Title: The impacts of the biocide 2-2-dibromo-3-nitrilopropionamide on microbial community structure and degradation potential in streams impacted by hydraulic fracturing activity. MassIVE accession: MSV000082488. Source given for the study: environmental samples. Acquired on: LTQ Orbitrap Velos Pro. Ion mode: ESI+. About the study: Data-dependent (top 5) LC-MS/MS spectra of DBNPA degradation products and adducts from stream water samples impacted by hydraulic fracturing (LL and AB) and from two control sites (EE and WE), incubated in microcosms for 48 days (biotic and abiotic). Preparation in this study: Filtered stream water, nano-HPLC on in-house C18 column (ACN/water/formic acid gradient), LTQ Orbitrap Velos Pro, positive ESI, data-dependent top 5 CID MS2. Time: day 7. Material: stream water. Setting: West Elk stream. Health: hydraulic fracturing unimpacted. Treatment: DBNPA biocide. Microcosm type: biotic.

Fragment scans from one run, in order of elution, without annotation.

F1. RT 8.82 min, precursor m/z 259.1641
114.0914 19
128.0707 8
224.1281 6
241.1548 48
242.1386 100

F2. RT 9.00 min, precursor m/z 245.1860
100.0758 4
100.1121 20
117.1388 8
209.1650 100
210.1490 7
227.1756 51
228.1232 7
228.1598 2
245.1862 14

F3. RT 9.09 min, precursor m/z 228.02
100.1120 4
101.1153 3
209.1649 23
210.1126 15
210.1683 100

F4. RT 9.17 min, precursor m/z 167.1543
96.0808 1
122.0965 15
124.1121 2
126.1278 6
138.1149 1
139.1229 12
150.1277 3
167.1543 100

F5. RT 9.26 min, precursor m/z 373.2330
337.2137 10
338.2172 19
355.2244 59
356.2277 100

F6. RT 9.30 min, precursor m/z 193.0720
133.0397 2
150.0299 3
150.0662 32
165.0771 13
166.0611 31
176.0454 100

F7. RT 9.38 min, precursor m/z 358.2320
209.1648 6
227.1753 4
231.1702 4
244.2019 5
322.2487 4
323.1963 63
340.2227 100
340.2610 5
341.2067 58

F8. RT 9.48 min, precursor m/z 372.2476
227.1756 5
245.1862 6
255.1706 8
336.2283 7
337.2124 57
354.2389 100
355.2228 85

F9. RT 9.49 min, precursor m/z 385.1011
227.1752 3
241.1909 2
245.1859 9
337.2121 15
341.1808 5
350.2073 3
355.2224 18
368.2178 14
368.2541 100

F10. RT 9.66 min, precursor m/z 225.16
96.0807 3
98.0963 100
178.1225 2
180.1378 2
196.1332 28
198.1487 9
207.1491 38
208.1331 47
225.1596 9

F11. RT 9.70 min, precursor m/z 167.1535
122.0964 81
124.1120 9
126.1277 5
139.1229 7
150.1277 17
167.1543 100

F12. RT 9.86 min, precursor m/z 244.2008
100.1120 12
117.1386 4
209.1647 100
210.1486 2
226.1437 5
226.1913 3
227.1753 95
244.2018 2

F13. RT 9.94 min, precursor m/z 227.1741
100.1121 12
117.1387 3
209.1647 100
227.1755 11

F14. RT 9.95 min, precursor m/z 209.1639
82.0651 2
83.0855 3
84.0808 1
96.0807 3
98.0964 1
100.1120 42
110.0600 5
122.0601 1
127.0866 27
139.0866 40
192.1384 3
209.1648 100

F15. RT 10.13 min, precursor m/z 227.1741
100.1120 12
117.1387 2
209.1647 100
227.1754 10

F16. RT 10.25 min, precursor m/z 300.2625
80.9193 4
95.1323 3
99.0468 3
126.0586 4
136.1475 3
137.9914 4
145.0094 3
169.9467 3
211.8096 4
218.1381 4
227.1755 41
228.0194 10
228.1787 100
283.2013 8
291.7214 4

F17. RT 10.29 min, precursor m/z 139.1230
66.9545 4
70.0578 4
97.0760 71
98.0964 77
111.0917 100
122.0966 13
124.0995 5
127.0028 4
139.1230 45

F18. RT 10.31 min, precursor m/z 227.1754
100.1121 13
117.1387 3
209.1647 100
227.1754 30

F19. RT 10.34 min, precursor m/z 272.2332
120.0236 21
135.0552 3
145.1338 2
153.0659 3
196.0359 21
254.0514 7
255.1704 100
262.9951 3

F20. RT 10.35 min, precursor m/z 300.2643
120.0237 32
177.0343 2
178.0375 2
193.1387 2
227.1756 100
250.1545 7
257.9010 11
275.9114 6
281.9578 6
282.0663 7
282.0847 7
282.8963 3
283.2018 10

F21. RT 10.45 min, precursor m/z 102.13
51.0621 4
51.6671 5
58.7350 4
63.5346 4
68.2660 4
69.7417 4
70.2234 4
71.3098 4
71.3567 4
71.7020 4
74.8139 4
76.5632 4
78.2526 4
85.0172 4
92.5815 4
93.0573 100
95.7175 5
98.1799 4

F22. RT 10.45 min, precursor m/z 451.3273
336.2288 4
337.2128 15
354.2390 100
433.3181 11
451.3285 7

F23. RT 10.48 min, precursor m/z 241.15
100.1122 3
113.1074 3
114.0914 10
120.0237 19
127.1231 2
128.0708 3
135.0554 4
143.1180 10
153.0659 4
171.1493 6
182.1176 3
197.1650 4
205.1336 9
213.1599 3
222.9296 28
223.0296 27
223.1442 100
224.1283 39

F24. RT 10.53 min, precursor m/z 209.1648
82.0651 2
83.0855 2
84.0808 1
96.0808 2
98.0964 1
100.1121 39
110.0601 5
120.0237 3
122.0602 1
127.0867 27
135.0233 1
139.0866 40
173.0390 6
192.1384 3
199.9779 1
209.1648 100

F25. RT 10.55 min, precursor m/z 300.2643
119.9510 3
120.0237 100
123.1169 5
143.0939 2
159.0653 4
176.0915 2
193.1386 20
194.1417 2
216.1232 19
217.1263 5
230.1391 3
234.1777 12
250.1543 20
251.1576 6
257.9010 47
258.9003 2
272.1677 4
275.9116 34
282.8962 19
282.9179 3
282.9646 6
282.9970 5
283.0580 7
283.0856 4
293.9218 2

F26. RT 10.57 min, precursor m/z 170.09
58.0645 2
108.9991 3
119.9507 2
120.0237 100
125.9878 2
129.0042 3
129.0127 15
138.0344 3
139.0098 2
139.0131 2
147.0234 11
152.0173 5
152.1069 2
153.0665 3
160.9592 4
161.0227 28
161.0608 11

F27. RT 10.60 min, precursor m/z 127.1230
72.0808 27
73.0841 12
82.0650 2
119.9512 2
120.0237 100

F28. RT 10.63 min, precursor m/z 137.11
80.0492 1
89.0019 1
108.0444 10
109.0759 1
119.9510 1
120.0237 35
125.0852 1
137.1074 100

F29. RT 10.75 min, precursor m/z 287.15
120.0237 18
128.1434 15
145.1701 2
177.0676 16
210.1491 4
237.1962 3
255.2069 4
268.9408 3
269.0518 4
269.1226 3
269.1442 100
278.1433 4

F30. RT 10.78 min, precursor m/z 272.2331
119.9508 3
120.0237 100
135.0554 3
138.0344 2
153.0660 6
187.0303 3
189.9827 5
197.0336 14
207.9921 3
229.0971 42
229.9813 16
230.0114 19
230.0521 4
230.9892 6
231.9805 12
237.0056 4
244.9509 2
245.9948 2
246.0461 3
253.0514 15
254.9571 4
254.9708 3
255.0012 35
255.0474 6
255.1703 17
255.9799 6
256.1186 3
256.1740 91
